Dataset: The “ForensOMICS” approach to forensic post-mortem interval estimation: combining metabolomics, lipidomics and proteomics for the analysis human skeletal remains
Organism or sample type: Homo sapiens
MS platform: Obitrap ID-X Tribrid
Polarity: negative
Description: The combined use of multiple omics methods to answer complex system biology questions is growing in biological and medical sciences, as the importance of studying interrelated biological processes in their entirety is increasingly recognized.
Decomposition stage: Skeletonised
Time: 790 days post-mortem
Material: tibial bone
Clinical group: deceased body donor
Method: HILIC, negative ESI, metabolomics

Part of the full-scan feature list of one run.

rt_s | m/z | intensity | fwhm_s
96 | 1099.519 | 5.4e4 | 4
96 | 892.452 | 5.2e4 | 4
96 | 940.439 | 4.8e4 | 6
96 | 375.087 | 4.5e4 | 6
96 | 728.387 | 4.4e4 | 7
97 | 424.168 | 8.0e4 | 2
97 | 851.424 | 6.8e4 | 5
97 | 476.960 | 6.7e4 | 4
97 | 942.431 | 6.5e4 | 3
97 | 384.137 | 6.2e4 | 2
97 | 982.463 | 6.1e4 | 5
97 | 1011.483 | 5.4e4 | 5
97 | 473.290 | 5.0e4 | 7
97 | 403.110 | 4.9e4 | 4
97 | 815.236 | 1.0e5 | 5
97 | 383.090 | 9.8e4 | 6
97 | 831.398 | 8.7e4 | 5
97 | 734.345 | 7.8e4 | 5
97 | 784.360 | 7.4e4 | 5
97 | 665.291 | 6.5e4 | 6
97 | 455.100 | 5.9e4 | 4
97 | 583.344 | 5.4e4 | 6
98 | 421.297 | 1.1e5 | 5
98 | 553.222 | 1.1e5 | 4
98 | 439.193 | 9.5e4 | 4
98 | 604.221 | 9.1e4 | 4
98 | 541.224 | 8.4e4 | 4
98 | 539.206 | 8.4e4 | 2
98 | 540.190 | 8.3e4 | 3
98 | 555.203 | 7.9e4 | 2
98 | 681.320 | 7.8e4 | 5
98 | 794.365 | 7.8e4 | 4
98 | 543.111 | 7.6e4 | 3
98 | 665.325 | 7.5e4 | 8
98 | 526.174 | 7.2e4 | 3
98 | 572.263 | 7.0e4 | 5
98 | 697.314 | 6.5e4 | 5
98 | 588.253 | 6.3e4 | 4
98 | 651.311 | 4.8e4 | 8
99 | 496.201 | 1.2e5 | 4
99 | 469.153 | 1.1e5 | 2
99 | 617.112 | 1.1e5 | 3
99 | 456.170 | 1.1e5 | 4
99 | 555.238 | 1.1e5 | 4
99 | 639.309 | 1.1e5 | 6
99 | 503.201 | 1.0e5 | 4
99 | 736.362 | 1.0e5 | 5
99 | 513.229 | 1.0e5 | 5
99 | 481.203 | 9.7e4 | 4
99 | 411.111 | 9.3e4 | 2
99 | 738.377 | 9.3e4 | 8
99 | 621.295 | 9.2e4 | 5
99 | 909.446 | 8.9e4 | 5
99 | 475.206 | 8.6e4 | 2
99 | 498.180 | 8.6e4 | 3
99 | 645.245 | 8.6e4 | 5
99 | 581.255 | 8.4e4 | 4
99 | 484.164 | 8.3e4 | 4
99 | 404.168 | 8.3e4 | 5
99 | 708.367 | 8.2e4 | 3
99 | 420.990 | 8.0e4 | 5
99 | 441.209 | 8.0e4 | 6
99 | 533.212 | 7.8e4 | 5
99 | 566.256 | 7.7e4 | 5
99 | 439.143 | 7.5e4 | 4
99 | 610.281 | 7.5e4 | 4
99 | 428.177 | 7.4e4 | 6
99 | 693.318 | 7.4e4 | 4
99 | 559.413 | 7.1e4 | 2
99 | 821.413 | 7.1e4 | 6
99 | 596.267 | 7.0e4 | 5
99 | 638.275 | 6.9e4 | 4
99 | 448.159 | 6.5e4 | 4
99 | 565.220 | 6.3e4 | 3
99 | 752.355 | 5.7e4 | 4
99 | 546.242 | 5.1e4 | 3
99 | 560.222 | 4.7e4 | 4
99 | 485.235 | 1.2e5 | 7
99 | 483.220 | 1.2e5 | 8
99 | 414.198 | 1.1e5 | 11
99 | 653.326 | 1.1e5 | 6
99 | 499.251 | 1.1e5 | 8
99 | 598.283 | 1.1e5 | 4
99 | 667.340 | 1.1e5 | 6
99 | 677.325 | 1.1e5 | 5
99 | 432.163 | 1.1e5 | 4
99 | 695.334 | 9.4e4 | 6
99 | 453.158 | 8.8e4 | 3
99 | 662.104 | 8.6e4 | 2
99 | 710.348 | 8.5e4 | 6
99 | 710.313 | 8.2e4 | 6
99 | 470.185 | 7.7e4 | 2
99 | 712.103 | 7.7e4 | 2
99 | 410.166 | 7.7e4 | 7
99 | 547.250 | 7.7e4 | 12
99 | 454.192 | 7.6e4 | 8
99 | 564.276 | 7.6e4 | 7
99 | 453.209 | 7.5e4 | 8
99 | 557.254 | 7.4e4 | 5
99 | 465.209 | 7.4e4 | 8
99 | 368.156 | 7.3e4 | 5
99 | 528.282 | 7.2e4 | 8
99 | 766.372 | 6.9e4 | 8
99 | 463.206 | 6.6e4 | 2
99 | 406.148 | 6.6e4 | 3
99 | 637.294 | 6.3e4 | 5
99 | 507.217 | 6.2e4 | 7
99 | 523.212 | 6.0e4 | 3
99 | 457.242 | 5.8e4 | 6
99 | 427.231 | 5.2e4 | 7
100 | 442.192 | 1.1e5 | 5
100 | 555.061 | 1.1e5 | 2
100 | 493.240 | 1.1e5 | 8
100 | 624.297 | 1.0e5 | 7
100 | 580.271 | 1.0e5 | 8
100 | 568.272 | 9.9e4 | 6
100 | 445.157 | 9.5e4 | 3
100 | 786.377 | 9.2e4 | 6
100 | 623.038 | 9.1e4 | 2
100 | 669.320 | 9.0e4 | 5
100 | 570.288 | 8.7e4 | 8
100 | 543.276 | 8.7e4 | 10
100 | 353.145 | 8.4e4 | 4
100 | 532.228 | 8.3e4 | 4
100 | 623.314 | 8.2e4 | 7
100 | 600.298 | 8.2e4 | 7
100 | 398.166 | 8.0e4 | 3
100 | 529.261 | 7.8e4 | 9
100 | 439.229 | 7.8e4 | 7
100 | 614.292 | 7.4e4 | 14
100 | 569.255 | 6.9e4 | 5
100 | 455.174 | 6.8e4 | 4
100 | 392.169 | 6.6e4 | 4
100 | 745.138 | 6.1e4 | 3
100 | 511.214 | 6.1e4 | 4
100 | 606.287 | 6.1e4 | 8
100 | 764.393 | 5.8e4 | 5
100 | 462.174 | 5.6e4 | 4
100 | 622.281 | 5.2e4 | 7
100 | 443.175 | 5.1e4 | 4
100 | 533.232 | 4.9e4 | 7
100 | 722.381 | 4.4e4 | 5
100 | 553.261 | 1.2e5 | 7
100 | 538.263 | 1.2e5 | 6
100 | 406.184 | 1.1e5 | 4
100 | 554.293 | 1.1e5 | 11
100 | 385.171 | 1.1e5 | 8
100 | 416.213 | 1.1e5 | 5
100 | 539.245 | 1.1e5 | 6
100 | 512.196 | 1.1e5 | 4
100 | 535.265 | 1.0e5 | 4
100 | 437.275 | 1.0e5 | 5
100 | 427.181 | 1.0e5 | 4
100 | 525.229 | 1.0e5 | 7
100 | 655.341 | 9.8e4 | 5
100 | 523.250 | 9.4e4 | 8
100 | 479.225 | 9.1e4 | 8
100 | 400.182 | 8.9e4 | 7
100 | 486.218 | 8.9e4 | 7
100 | 508.095 | 8.8e4 | 5
100 | 540.278 | 8.7e4 | 11
100 | 622.354 | 8.5e4 | 11
100 | 353.232 | 8.4e4 | 4
100 | 697.350 | 8.2e4 | 9
100 | 500.233 | 8.1e4 | 3
100 | 356.106 | 8.1e4 | 3
100 | 434.179 | 8.1e4 | 5
100 | 724.362 | 8.1e4 | 8
100 | 634.319 | 7.7e4 | 8
100 | 624.334 | 7.6e4 | 13
100 | 709.350 | 7.6e4 | 5
100 | 501.267 | 7.6e4 | 6
100 | 436.218 | 7.5e4 | 7
100 | 498.218 | 7.2e4 | 7
100 | 510.217 | 7.1e4 | 4
100 | 614.315 | 7.1e4 | 7
100 | 379.137 | 6.9e4 | 4
100 | 608.303 | 6.8e4 | 7
100 | 453.245 | 6.7e4 | 9
100 | 524.248 | 6.5e4 | 5
100 | 665.363 | 6.5e4 | 6
100 | 397.171 | 6.4e4 | 10
100 | 576.185 | 6.2e4 | 3
100 | 354.176 | 6.1e4 | 6
100 | 459.184 | 5.7e4 | 7
100 | 515.225 | 5.2e4 | 7
100 | 558.288 | 5.1e4 | 7
100 | 374.205 | 5.0e4 | 5
100 | 1000.476 | 4.8e4 | 5
100 | 502.249 | 4.3e4 | 6
101 | 625.448 | 1.2e5 | 4
101 | 566.292 | 1.1e5 | 8
101 | 438.197 | 1.1e5 | 7
101 | 468.208 | 1.1e5 | 6
101 | 604.110 | 1.1e5 | 2
101 | 663.341 | 1.0e5 | 3
101 | 606.322 | 9.9e4 | 7
101 | 640.329 | 9.8e4 | 6
101 | 401.166 | 9.5e4 | 5
101 | 422.202 | 9.3e4 | 7
101 | 537.266 | 9.2e4 | 6
101 | 679.342 | 9.1e4 | 8
101 | 379.247 | 9.1e4 | 5
101 | 513.266 | 9.0e4 | 9
101 | 567.276 | 8.9e4 | 7
101 | 709.387 | 8.6e4 | 5
101 | 391.137 | 8.6e4 | 5
101 | 649.330 | 8.5e4 | 6
101 | 424.182 | 8.5e4 | 8
101 | 437.214 | 8.5e4 | 8
101 | 670.101 | 8.3e4 | 4
101 | 433.167 | 8.3e4 | 4
101 | 654.071 | 8.3e4 | 4
101 | 446.179 | 7.8e4 | 4
101 | 651.346 | 7.7e4 | 7
101 | 555.313 | 7.7e4 | 16
101 | 375.142 | 7.4e4 | 4
101 | 711.365 | 7.3e4 | 7
101 | 355.247 | 7.0e4 | 7
101 | 628.091 | 6.9e4 | 4
101 | 465.245 | 6.9e4 | 12
101 | 361.150 | 6.8e4 | 5
101 | 622.317 | 6.8e4 | 11
101 | 556.310 | 6.6e4 | 6
101 | 417.197 | 6.5e4 | 5
101 | 512.233 | 6.3e4 | 4
101 | 395.977 | 6.3e4 | 4
101 | 397.258 | 6.2e4 | 5
101 | 586.319 | 6.2e4 | 4
101 | 533.291 | 5.9e4 | 4
101 | 482.223 | 5.8e4 | 9
101 | 411.186 | 5.8e4 | 7
101 | 833.415 | 5.1e4 | 8
101 | 750.377 | 4.9e4 | 7
101 | 658.317 | 4.7e4 | 4
101 | 496.239 | 4.6e4 | 8
101 | 502.194 | 4.3e4 | 4
101 | 611.308 | 4.2e4 | 9
102 | 495.219 | 1.1e5 | 7
102 | 455.225 | 1.1e5 | 7
102 | 507.255 | 1.1e5 | 8
102 | 483.256 | 1.0e5 | 6
102 | 610.318 | 1.0e5 | 4
102 | 598.319 | 9.2e4 | 5
102 | 441.196 | 8.5e4 | 4
102 | 656.087 | 8.3e4 | 4
102 | 466.229 | 8.0e4 | 10
102 | 458.986 | 7.9e4 | 2
102 | 541.298 | 7.8e4 | 7
102 | 499.287 | 7.5e4 | 8
102 | 429.196 | 7.4e4 | 7
102 | 415.181 | 7.2e4 | 9
102 | 683.373 | 7.1e4 | 6
102 | 654.344 | 7.1e4 | 9
102 | 408.187 | 7.0e4 | 11
102 | 471.220 | 7.0e4 | 7
102 | 371.155 | 6.5e4 | 9
102 | 405.175 | 6.4e4 | 5
102 | 383.156 | 6.0e4 | 6
102 | 424.965 | 5.9e4 | 4
102 | 370.122 | 5.0e4 | 4
102 | 561.264 | 4.5e4 | 5
102 | 527.282 | 1.1e5 | 10
102 | 399.186 | 1.1e5 | 9
102 | 484.239 | 1.0e5 | 6
102 | 584.303 | 1.0e5 | 6
102 | 803.068 | 9.9e4 | 6
102 | 486.255 | 9.7e4 | 9
102 | 392.975 | 9.4e4 | 4
102 | 652.329 | 9.4e4 | 8
102 | 387.187 | 9.0e4 | 9
102 | 521.271 | 8.9e4 | 10
102 | 444.208 | 8.4e4 | 6
102 | 433.205 | 7.8e4 | 7
102 | 471.257 | 7.7e4 | 6
102 | 381.176 | 7.6e4 | 9
102 | 585.287 | 7.3e4 | 4
102 | 445.206 | 7.3e4 | 7
102 | 580.306 | 7.0e4 | 5
102 | 638.313 | 6.9e4 | 5
102 | 600.334 | 6.8e4 | 4
102 | 462.211 | 6.3e4 | 5
102 | 380.192 | 6.3e4 | 8
102 | 390.198 | 6.1e4 | 5
102 | 534.316 | 6.0e4 | 4
102 | 626.314 | 5.9e4 | 5
102 | 835.433 | 5.3e4 | 7
102 | 628.329 | 5.2e4 | 9
102 | 419.190 | 4.8e4 | 5
102 | 431.212 | 4.4e4 | 9
102 | 468.968 | 3.9e4 | 4
103 | 522.982 | 1.1e5 | 5
103 | 506.988 | 9.4e4 | 4
103 | 367.161 | 9.2e4 | 8
103 | 653.361 | 8.3e4 | 11
103 | 493.277 | 8.2e4 | 6
103 | 388.171 | 7.7e4 | 8
103 | 515.282 | 7.5e4 | 9
103 | 363.252 | 6.5e4 | 9
103 | 461.201 | 6.4e4 | 5
103 | 594.322 | 6.3e4 | 14
103 | 734.114 | 5.7e4 | 2
103 | 451.266 | 5.7e4 | 5
103 | 488.213 | 5.7e4 | 5
103 | 431.191 | 5.4e4 | 8
103 | 363.179 | 5.3e4 | 8
103 | 407.190 | 4.5e4 | 4
103 | 565.260 | 3.8e4 | 6
103 | 569.292 | 1.2e5 | 7
103 | 472.239 | 9.4e4 | 11
103 | 430.229 | 9.1e4 | 10
103 | 384.224 | 8.8e4 | 6
103 | 494.969 | 8.3e4 | 5
103 | 672.380 | 7.0e4 | 4
103 | 551.282 | 6.6e4 | 8
103 | 469.277 | 5.5e4 | 6
103 | 402.198 | 5.4e4 | 6
103 | 386.203 | 5.3e4 | 6
103 | 425.202 | 4.9e4 | 5
104 | 523.287 | 1.1e5 | 9
104 | 401.202 | 1.1e5 | 6
104 | 498.255 | 1.0e5 | 4
104 | 415.218 | 1.0e5 | 8
104 | 438.234 | 9.2e4 | 12
104 | 625.330 | 8.9e4 | 11
104 | 535.019 | 7.5e4 | 6
104 | 427.217 | 7.3e4 | 10
104 | 365.181 | 6.6e4 | 8
104 | 519.277 | 5.7e4 | 4
104 | 361.237 | 5.2e4 | 6
104 | 352.197 | 5.1e4 | 6
104 | 366.213 | 5.0e4 | 6
104 | 495.292 | 4.9e4 | 11
105 | 440.250 | 1.2e5 | 10
105 | 396.223 | 9.8e4 | 9
105 | 400.218 | 9.6e4 | 8
105 | 475.269 | 9.1e4 | 5
105 | 571.308 | 8.1e4 | 12
105 | 412.255 | 7.9e4 | 9
105 | 388.218 | 7.8e4 | 9
105 | 466.265 | 7.2e4 | 5
105 | 482.260 | 7.2e4 | 9
105 | 450.234 | 7.0e4 | 6
105 | 518.280 | 6.6e4 | 2
105 | 371.279 | 6.4e4 | 6
105 | 394.208 | 6.3e4 | 9
105 | 464.249 | 5.6e4 | 7
105 | 450.197 | 5.4e4 | 5
105 | 408.223 | 5.3e4 | 4
105 | 542.295 | 5.2e4 | 7
105 | 457.228 | 4.9e4 | 5
105 | 360.176 | 4.7e4 | 2
105 | 567.313 | 4.7e4 | 5
105 | 399.207 | 4.5e4 | 5
105 | 488.270 | 4.4e4 | 6
105 | 585.323 | 4.4e4 | 6
105 | 438.269 | 4.1e4 | 7
105 | 458.260 | 9.9e4 | 6
105 | 398.239 | 9.2e4 | 6
105 | 413.202 | 8.3e4 | 9
105 | 411.223 | 7.1e4 | 6
105 | 529.298 | 6.6e4 | 8
105 | 410.239 | 6.0e4 | 8
105 | 512.270 | 5.1e4 | 8
105 | 472.219 | 5.0e4 | 8
105 | 474.273 | 4.0e4 | 5
106 | 491.336 | 1.1e5 | 5
106 | 511.287 | 9.2e4 | 9
106 | 387.223 | 8.2e4 | 8
106 | 487.288 | 7.7e4 | 6
106 | 426.270 | 7.3e4 | 5
106 | 496.276 | 6.6e4 | 8
106 | 379.196 | 5.5e4 | 8
106 | 368.229 | 5.4e4 | 9
106 | 428.249 | 5.2e4 | 8
106 | 481.277 | 4.8e4 | 12
106 | 384.260 | 4.7e4 | 6
106 | 457.244 | 4.5e4 | 4
106 | 612.951 | 3.8e4 | 7
106 | 374.191 | 3.7e4 | 7
106 | 472.276 | 1.2e5 | 8
106 | 401.239 | 1.1e5 | 7
106 | 381.212 | 1.0e5 | 10
106 | 454.265 | 9.8e4 | 9
106 | 525.302 | 9.4e4 | 15
106 | 414.234 | 9.4e4 | 8
106 | 429.233 | 9.0e4 | 8
106 | 527.318 | 8.3e4 | 8
106 | 398.275 | 8.2e4 | 6
106 | 452.249 | 7.6e4 | 9
106 | 395.191 | 7.5e4 | 11
106 | 624.372 | 7.4e4 | 9
106 | 568.307 | 6.8e4 | 10
106 | 377.181 | 6.2e4 | 10
106 | 498.292 | 6.2e4 | 8
106 | 544.311 | 6.2e4 | 8
106 | 467.262 | 6.0e4 | 11
106 | 424.255 | 5.8e4 | 6
106 | 468.281 | 5.8e4 | 7
106 | 528.302 | 5.7e4 | 9
